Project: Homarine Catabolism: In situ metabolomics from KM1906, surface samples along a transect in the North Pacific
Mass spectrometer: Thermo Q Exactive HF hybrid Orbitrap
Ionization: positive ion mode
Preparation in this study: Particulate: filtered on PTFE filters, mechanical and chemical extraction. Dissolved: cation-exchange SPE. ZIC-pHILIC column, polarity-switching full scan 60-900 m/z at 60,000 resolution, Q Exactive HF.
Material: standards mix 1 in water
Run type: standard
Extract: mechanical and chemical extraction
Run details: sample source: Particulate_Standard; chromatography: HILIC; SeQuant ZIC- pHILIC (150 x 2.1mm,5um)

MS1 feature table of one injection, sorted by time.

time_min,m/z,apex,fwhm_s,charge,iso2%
10.61,314.122,4.0e4,18,-,-
10.61,97.065,3.4e4,20,-,-
10.61,111.068,3.4e4,18,-,-
10.61,206.140,3.0e4,15,-,-
10.61,60.082,2.8e4,8,-,-
10.61,239.128,2.1e4,5,-,-
10.61,124.010,2.0e4,21,-,-
10.61,60.067,1.9e4,15,-,-
10.63,216.095,5.5e4,8,-,-
10.63,371.327,3.2e4,17,-,-
10.63,133.072,3.0e4,6,-,-
10.63,280.092,2.9e4,7,-,-
10.63,151.112,2.9e4,7,-,-
10.63,171.102,2.7e4,26,-,-
10.63,143.154,2.7e4,49,-,-
10.63,462.146,2.6e4,11,-,-
10.63,123.081,2.5e4,19,-,-
10.63,213.094,2.4e4,34,-,-
10.63,157.122,2.4e4,14,-,-
10.63,235.081,2.4e4,14,-,-
10.64,91.059,7.6e4,16,-,-
10.64,101.108,3.6e4,43,-,-
10.64,67.042,3.5e4,25,-,-
10.64,127.087,3.1e4,33,-,-
10.66,230.175,3.1e4,47,-,-
10.66,205.086,2.3e4,7,-,-
10.66,227.176,2.0e4,13,-,-
10.67,134.070,1.0e5,15,-,-
10.67,265.177,4.4e4,37,-,-
10.67,148.083,2.7e4,8,-,-
10.67,123.117,2.2e4,11,-,-
10.67,140.037,2.2e4,10,-,-
10.67,107.086,2.1e4,7,-,-
10.69,340.036,4.7e4,21,-,-
10.69,130.123,3.2e4,24,-,-
10.69,164.136,2.9e4,52,-,-
10.69,208.170,2.6e4,7,-,-
10.70,382.046,6.4e4,16,-,-
10.70,166.050,2.8e4,10,-,-
10.70,124.040,2.4e4,14,-,-
10.70,145.105,2.1e4,9,-,-
10.72,85.077,6.1e4,5,-,-
10.72,112.087,5.1e4,38,-,-
10.72,103.087,4.7e4,8,-,-
10.72,218.139,4.2e4,11,-,-
10.72,315.301,3.9e4,50,-,-
10.72,536.166,2.7e4,15,-,-
10.72,126.092,2.7e4,18,-,-
10.72,172.152,2.5e4,5,-,-
10.72,115.076,1.9e4,5,-,-
10.73,149.081,7.5e4,22,-,-
10.73,210.043,6.7e4,19,-,-
10.73,154.048,5.8e4,14,-,-
10.73,401.887,3.3e4,15,-,-
10.75,134.019,4.6e4,10,-,-
10.75,91.051,3.9e4,33,-,-
10.75,161.128,3.0e4,12,-,-
10.75,216.022,2.6e4,6,-,-
10.75,138.066,2.6e4,10,-,-
10.75,143.107,2.1e4,9,-,-
10.77,156.046,7.2e4,18,-,-
10.77,211.038,2.9e4,21,-,-
10.77,158.986,2.9e4,11,-,-
10.77,101.060,2.3e4,7,-,-
10.78,298.097,4.6e4,68,-,-
10.78,228.232,3.4e4,29,-,-
10.78,274.942,3.4e4,14,-,-
10.78,364.092,2.6e4,7,-,-
10.78,70.029,2.6e4,13,-,-
10.78,680.481,2.6e4,7,-,-
10.78,185.154,1.9e4,10,-,-
10.80,193.095,3.1e4,5,-,-
10.80,210.930,3.1e4,13,-,-
10.80,122.070,2.9e4,13,-,-
10.80,141.091,2.9e4,51,-,-
10.80,227.292,2.1e4,6,-,-
10.81,111.068,4.9e4,14,-,-
10.81,198.149,3.3e4,51,-,-
10.81,144.077,2.4e4,7,-,-
10.83,174.982,6.3e4,32,-,-
10.83,199.180,4.1e4,13,-,-
10.83,469.939,3.4e4,8,-,-
10.83,185.127,3.1e4,5,-,-
10.83,355.368,2.9e4,17,-,-
10.83,552.871,2.2e4,9,-,-
10.84,116.035,7.1e4,24,-,-
10.84,139.069,4.3e4,16,-,-
10.84,356.881,3.5e4,12,-,-
10.84,199.007,2.7e4,7,-,-
10.84,241.059,2.7e4,5,-,-
10.86,82.053,3.9e4,26,-,-
10.86,205.086,3.1e4,8,-,-
10.86,175.119,2.4e4,10,-,-
10.87,140.969,6.3e4,19,-,-
10.87,219.024,5.7e4,16,-,-
10.87,196.964,4.4e4,15,-,-
10.87,121.063,3.3e4,9,-,-
10.87,75.064,3.1e4,14,-,-
10.87,155.107,3.0e4,12,-,-
10.87,384.359,2.9e4,5,-,-
